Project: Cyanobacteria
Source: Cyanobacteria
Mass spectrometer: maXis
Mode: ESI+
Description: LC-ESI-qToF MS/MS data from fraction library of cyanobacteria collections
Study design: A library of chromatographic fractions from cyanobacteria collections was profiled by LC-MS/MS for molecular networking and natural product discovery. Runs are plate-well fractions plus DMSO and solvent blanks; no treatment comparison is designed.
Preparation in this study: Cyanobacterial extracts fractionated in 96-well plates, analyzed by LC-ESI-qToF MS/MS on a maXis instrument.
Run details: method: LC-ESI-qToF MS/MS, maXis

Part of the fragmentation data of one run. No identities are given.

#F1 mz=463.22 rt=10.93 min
strong (>30%): 463.28
medium (5-30%): 226.96 149.02 419.31 393.21 420.31 346.79 275.17 461.22 223.06 394.88 460.77 90.98 389.16 431.93 216.10 389.21 437.24 461.14 127.14 424.23 393.33 158.96 453.29 283.17 297.17 431.41 160.04 460.34 463.19 461.26 394.20

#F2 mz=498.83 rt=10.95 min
strong (>30%): 226.95 455.31 362.93 158.96 456.32
medium (5-30%): 495.58 496.57 457.32 217.12 76.70 294.93 497.23 198.23 496.22 294.00 498.77 198.04 442.30 498.55 75.41 283.18 415.80 430.91 299.20 351.11 359.88 184.88 175.01 364.98 496.34 363.93 388.85 495.54 334.11 337.13 432.92

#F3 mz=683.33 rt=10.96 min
strong (>30%): 683.43
medium (5-30%): 226.95 613.34 158.96 597.37 215.09 294.96 320.87 265.97 362.93 535.41 394.87 557.31 116.05 251.11 296.30 306.89 311.29 454.92 488.79 252.87 521.78 614.35 681.40 441.31 558.29 630.52 249.15 353.81 561.29 309.20 430.91 550.88 626.50 132.99 568.31

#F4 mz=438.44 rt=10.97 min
strong (>30%): 438.50
medium (5-30%): 438.24
weak (<5%): 214.25 371.16 371.23 320.88 242.28 225.62 435.29 285.31 185.21 223.10 197.16 436.24 243.28 198.05 284.32 315.13 282.95 323.09 370.30 355.18 199.09 243.94 273.06 294.03 415.09 265.96 283.08 412.24 422.78 172.11 335.28 436.45 436.51

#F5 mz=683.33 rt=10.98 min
strong (>30%): 683.43
medium (5-30%): 613.34 226.94 558.27 683.57 150.13 191.18 135.11 264.93 679.93 272.98 498.90 301.12 608.88 615.42 251.16 324.94 287.23 433.80 537.92 679.58 132.99 242.92 262.12 274.13 130.00 463.33 681.40 683.66 426.90 507.26 359.09 572.82 617.27 298.98 456.33

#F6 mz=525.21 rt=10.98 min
strong (>30%): 525.29 522.60
medium (5-30%): 523.60 455.31 320.86 388.85 184.89 456.31 165.10 495.84 523.27 506.52 142.94 185.89 457.33 229.01 442.30 478.79 522.34 457.40 465.60 230.14 287.15 389.85 523.46 226.95 266.11 473.31 525.00 282.31 311.20 456.83 122.10 325.06 522.44
weak (<5%): 375.92

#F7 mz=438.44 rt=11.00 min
strong (>30%): 438.50
medium (5-30%): 438.24
weak (<5%): 304.97 214.25 432.69 215.27 300.99 181.21 284.29 242.29 372.19 436.41 113.13 315.10 438.78 129.99 185.89 265.96 321.87 286.30 301.14 436.47 199.09 303.14 398.33 424.22 186.22 397.19 423.07 394.87 229.08 243.95 433.03

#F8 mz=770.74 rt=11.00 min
strong (>30%): 226.95 566.88 362.93 634.88 702.86 498.90
medium (5-30%): 430.92 158.97 635.86 133.80 605.90 567.88 770.84 767.53 248.61 767.05 337.10 499.90 761.06 221.97 228.97 415.28 469.94 749.17 413.24 722.61 317.88 379.91 442.80 265.96 434.90 702.37 705.40 746.11 266.95 431.92

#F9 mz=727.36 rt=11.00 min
strong (>30%): 727.46
medium (5-30%): 685.44 158.96 226.95 435.19 526.83 301.00 191.11 288.29 381.08 273.11 454.85 265.97 589.48
weak (<5%): 388.85 453.89 723.49 293.19 657.40 457.84 321.88 447.91 495.56 647.55 294.94 257.07 724.39 299.11 336.93 456.86 592.82 686.43 142.94 195.41 600.59 614.91

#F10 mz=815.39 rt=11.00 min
strong (>30%): 815.51 226.95
medium (5-30%): 455.30 813.59 135.01 362.92 683.43 256.96 510.85 287.15 634.87 227.20 252.88 686.66 266.03 469.27 355.09 363.94 371.21 677.32 456.84 474.35 158.96 385.22 456.32 639.09 286.20 532.54 608.85 718.70 470.92 401.94 465.43 512.86 542.93 619.38

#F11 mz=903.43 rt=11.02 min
strong (>30%): 903.56 226.95
medium (5-30%): 520.25 625.27 607.28 606.28 548.27 702.86 492.25 886.54 634.87 770.85 566.88 460.23 885.54 594.25 626.27 430.92 521.25 771.86 591.25 608.29 519.24 498.90 661.30 592.26 294.94 901.55 362.93 703.35 825.53 461.22 705.35 158.97 456.31 576.24

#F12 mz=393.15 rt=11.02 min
strong (>30%): 393.21
medium (5-30%): 158.97 226.95 391.38
weak (<5%): 391.29 217.69 276.26 349.94 379.17 391.12 390.26 391.20

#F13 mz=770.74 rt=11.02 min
strong (>30%): 226.95 430.91 158.96 498.90 566.88
medium (5-30%): 441.30 767.51 567.75 770.85 702.87 770.59 265.96 634.88 499.90 362.92 750.53 348.27 349.27 229.14 268.33 442.31 350.26 362.98 498.95 769.18 271.11 296.90 320.88 568.92 294.94 340.19 767.76 378.95 323.10 363.93 495.93

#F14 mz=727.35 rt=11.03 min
strong (>30%): 727.46
medium (5-30%): 226.96 657.38 593.82 725.45 537.91 686.43 463.57 252.87 210.06 350.89 279.89 663.40 336.92 265.96 164.16 261.13 294.94 270.97 453.18 662.62 724.49 175.01 592.80 129.98 438.50 323.87 360.95 467.41 595.88 184.89 227.20 227.96 243.93 608.90 685.43

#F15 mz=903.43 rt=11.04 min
strong (>30%): 903.56
medium (5-30%): 520.24 606.28 625.26 226.95 593.26 634.87 575.27 548.27 460.22 607.29 158.96 521.25 362.92 770.85 626.27 492.26 505.23 519.24 547.27 430.91 498.90 594.24 702.86 533.25 886.57 431.92
weak (<5%): 461.23 636.28 566.90 885.54 901.53 537.25 703.35 493.26 887.55

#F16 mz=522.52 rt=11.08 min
strong (>30%): 522.60 455.31 520.49 520.57
medium (5-30%): 456.31 522.30 520.33 522.26 270.29 405.85 184.89 490.32 254.86 455.64 522.35 522.79 256.26 105.07 387.18 474.91 331.17 520.25 520.83 336.94 204.41 270.32 320.86 441.29 328.84 463.28 482.90 519.36 252.87 391.04 442.30 491.26

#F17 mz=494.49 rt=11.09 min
strong (>30%): 494.56
medium (5-30%): 226.95 455.31 456.33 362.92 242.28
weak (<5%): 357.14 492.55 427.24 80.82 465.80 492.30 232.13 271.33 283.26 270.32 313.10 438.25 491.29 110.03 311.94 457.13 492.78 172.11 352.81 380.42 300.88 371.10 452.79 452.96 474.51 492.46 494.78 243.29 494.18 122.10

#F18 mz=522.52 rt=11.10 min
strong (>30%): 522.60 320.86
medium (5-30%): 455.31 520.48 184.89 520.55 456.84 503.31 519.38 270.97 522.34 455.64 522.81 268.30 519.31 270.28 269.13 446.37 461.33 201.03 167.14 416.43 385.94 519.82 252.88 520.33 101.45 158.96 380.44 522.42 270.32 250.95 342.03 456.31 372.38 485.80

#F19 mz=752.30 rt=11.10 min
strong (>30%): 709.38 710.38 711.38
medium (5-30%): 226.95 712.39 749.47 750.43 693.36 653.33 752.51 713.38 695.35 747.84 748.87 243.18 387.21 129.99 685.42 216.92 683.43 247.21 675.41 469.91 524.90 320.96 595.38 749.07 473.11 694.35 727.03 294.95 320.86 524.20 246.97 419.19 655.32

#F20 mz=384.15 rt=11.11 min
strong (>30%): 342.22 344.22
medium (5-30%): 315.21 343.22 317.21 384.21 316.22 318.22 260.15 319.22 384.32 270.12 166.09 177.11 231.12 245.14 273.17 231.14 258.10 319.58 298.16 360.23 233.11 384.29 216.92 262.15 341.18 275.39 215.08 244.09 341.01 382.15 63.94 261.14 340.95 73.84

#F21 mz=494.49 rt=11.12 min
strong (>30%): 494.57
medium (5-30%): 226.95 455.31 158.96
weak (<5%): 491.30 456.32 492.30 362.93 463.26 357.13 456.12 494.75 239.15 458.83 424.27 203.12 359.89 380.84 430.90 144.87 494.29 494.33 438.25 475.23 492.62 373.21 409.18 469.80 369.18 242.28 270.32 492.84 258.08 410.16 411.17 438.50

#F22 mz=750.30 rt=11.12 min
strong (>30%): 709.38 711.37 710.38 712.39
medium (5-30%): 746.84 747.85 226.95 747.54 746.32 712.93 498.89 472.15 184.69 669.97 388.85 391.83 716.43 447.98 471.09 248.21 456.84 271.14 480.99 247.20 280.97 341.12 109.11 312.08 371.10 172.12 188.99 265.96 421.20 441.29 661.30 743.21

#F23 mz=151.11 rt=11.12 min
strong (>30%): 135.10 151.13
medium (5-30%): 134.10 136.11 120.08 96.69 90.32 107.07 123.65 108.08 144.78 115.01 149.12 94.06 91.05 106.07 76.85
weak (<5%): 78.65 65.72 108.22 139.99 131.64

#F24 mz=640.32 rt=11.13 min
strong (>30%): 640.41 569.32
medium (5-30%): 265.97 637.41 283.26 301.97 477.13 199.10 303.14 353.36 235.13 249.26 283.31 387.43 575.31 639.97 261.13 637.89 325.82 640.30 146.91 640.57 243.11 397.03 574.42 296.91 336.93 362.92 129.99 476.14 522.59 570.36 347.16 554.28 470.30 519.45

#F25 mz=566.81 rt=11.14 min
strong (>30%): 362.82 226.88 430.78 294.85
medium (5-30%): 158.92 282.23 183.99 565.18 534.67 127.00 198.90 202.99 227.89 506.41 205.03 345.91 438.61 567.14 566.46 122.06 481.11 523.78 90.95 123.05 182.03 184.84 227.23 363.84 441.17 564.52 252.99 270.72 361.97 431.78 284.20 492.28

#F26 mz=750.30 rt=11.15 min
strong (>30%): 709.17 710.16 711.17
medium (5-30%): 712.17 226.88 747.63 748.62 683.22 713.16 430.78 695.97 746.62 750.28 158.92 695.14 693.13
weak (<5%): 653.11 185.85 270.01 362.84 292.87 140.03 197.02 246.13 730.29 310.82 346.69 423.23 576.58 729.18 747.20 747.24 750.18 534.39 555.77 474.78

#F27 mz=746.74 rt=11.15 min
strong (>30%): 709.17
medium (5-30%): 746.62 710.17 693.14 226.88 711.16 744.60 710.27 200.90 707.13
weak (<5%): 428.72 743.20 284.23 142.90 470.98 486.65 265.89 608.68 523.41 743.15 583.87 270.90 677.23 331.85 156.94 336.84 507.21 733.34 742.39 239.90 359.78 583.58 678.60 702.65 312.17 379.20

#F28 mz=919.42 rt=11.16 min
strong (>30%): 577.94 562.92 226.81 517.91 490.95 535.91 651.89 534.94 603.90 505.96 621.91 476.98 590.90 362.70 650.89 578.94 622.90 502.94 533.93 548.91 902.01 491.95 475.96 535.95 558.90 430.65 518.92 447.96 477.98 504.95
medium (5-30%): 903.01 506.97 536.92 563.93 530.92 498.60

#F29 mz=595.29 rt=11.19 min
strong (>30%): 496.98 595.02
medium (5-30%): 524.98 362.71 320.67 497.98 158.87 553.01 441.96 440.95 226.81 294.76 488.04 467.25 492.24 129.97 172.99 175.85 496.91 184.78 595.10 389.62 168.98 391.69 456.55 511.27 554.03 509.97 549.12 182.99 264.94 254.13 546.99 593.06 593.25 162.98

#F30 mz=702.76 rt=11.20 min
strong (>30%): 226.81 430.66 362.71 498.59
medium (5-30%): 158.87 698.97 566.55 700.97 431.66 693.49 702.91 632.45 635.06 198.86 300.96 567.59 172.98 295.02 689.94 227.82 286.95 701.06 126.82 270.91 283.05 401.01 420.96 699.22 432.66 284.65 188.97 256.92 280.72 699.31 699.52 479.89

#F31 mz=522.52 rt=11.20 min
strong (>30%): 522.28 521.00
medium (5-30%): 455.04 520.26 184.78 417.49 519.03 388.62 488.04 520.04 473.50 454.61 456.04 214.99 492.97 353.13 448.95 452.96 480.23 520.93 320.67 188.91 519.52 519.98 252.72 185.78 208.82 321.68 388.56 360.97 246.90 354.01 452.45 105.01 176.94 270.15

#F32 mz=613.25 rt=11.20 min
strong (>30%): 612.97
medium (5-30%): 611.56 226.81 611.00 385.71 284.96 213.87 338.77 150.05 239.95 269.86 610.30 472.62 216.79 310.97 362.71 613.07 252.73 474.67 208.02 303.02 611.06 356.99 475.92 564.13 274.91 378.81 404.67 497.09 613.24 609.28 610.02

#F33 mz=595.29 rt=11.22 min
strong (>30%): 595.02
medium (5-30%): 226.82 524.97 457.06 252.72 593.03 517.16 595.30 362.71 553.02 523.00 592.98 198.98 496.98 200.83 458.56 525.97 172.97 259.21 470.07 546.93 154.97 286.14 492.25 228.10 551.67 141.97 388.60 457.55 571.41 552.99 324.87 455.51 456.66 508.66 508.97

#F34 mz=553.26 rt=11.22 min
strong (>30%): 551.02
medium (5-30%): 550.30 551.30 553.04 496.98 551.50 255.14 553.01 508.25 553.27 286.97 122.02 158.87 466.90 420.66 376.50 498.01 225.01 522.07 282.15 413.01 428.01 440.96 217.95 390.91 226.11 420.69 464.97 525.11 270.15 550.25 126.96 238.85 283.15 284.78 497.97

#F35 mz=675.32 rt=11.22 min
strong (>30%): 675.01
medium (5-30%): 226.81 401.70 200.84 672.01 439.54 265.80 241.97 256.96 460.89 132.91 469.63 640.49 670.99 540.56 472.62 537.59 289.07 369.68 430.65 671.19 128.88 200.76 615.93 673.04 294.78 447.01 607.01 643.05 205.31 221.84 362.72 673.24 541.49 675.17 184.78

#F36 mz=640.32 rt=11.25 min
strong (>30%): 640.03
medium (5-30%): 569.99 252.72 638.30 541.16 284.09 158.88 561.15 447.65 512.96 568.96 269.80 348.97 182.99 637.09 160.88 186.84 243.79 297.99 591.94 594.05 638.34 265.82 370.94 311.12 349.63 228.96 231.95 362.71 228.82 418.97 590.94 498.60 283.09 564.91 639.93

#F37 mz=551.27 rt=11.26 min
strong (>30%): 551.03
medium (5-30%): 508.23 480.97 551.30 549.02 265.81 548.02 355.01 548.26 551.50 226.81 177.01 312.14 286.98 350.95 492.26 187.99 222.91 255.76 442.04 209.90 117.89 519.32 158.87 223.00 231.95 453.91 551.15 487.99 129.91 248.47 254.14 397.00 171.96 187.81 551.26

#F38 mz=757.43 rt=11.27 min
strong (>30%): 757.09 711.95 712.96
medium (5-30%): 695.93 754.99 713.96 710.95 226.81 158.87 708.63 329.00 442.60 754.03 242.50 216.79 655.91 490.58 488.55 605.53 271.00 754.21 227.06 712.06 284.65 425.68 690.51 422.19 632.91 404.67 538.96 284.91 329.63 545.01 668.34 265.80 336.90

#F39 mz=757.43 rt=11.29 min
strong (>30%): 711.96 712.95 757.09 755.00
medium (5-30%): 713.96 158.87 226.82 695.94 443.46 183.97 710.95 675.54 129.91 696.93 754.29 755.12 633.31 314.95 508.80 551.50 651.08 244.78 258.70 566.56 272.78 441.02 538.60 348.67 685.43 422.57 446.96 729.84 741.42 282.97 284.64 320.66

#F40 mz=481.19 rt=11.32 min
strong (>30%): 480.97 441.03
medium (5-30%): 481.02 451.02 481.25 442.04 479.03 242.79 177.01 183.86 444.98 265.68 329.03 411.56 393.96 242.10 314.96 212.95 470.23 478.97 242.97
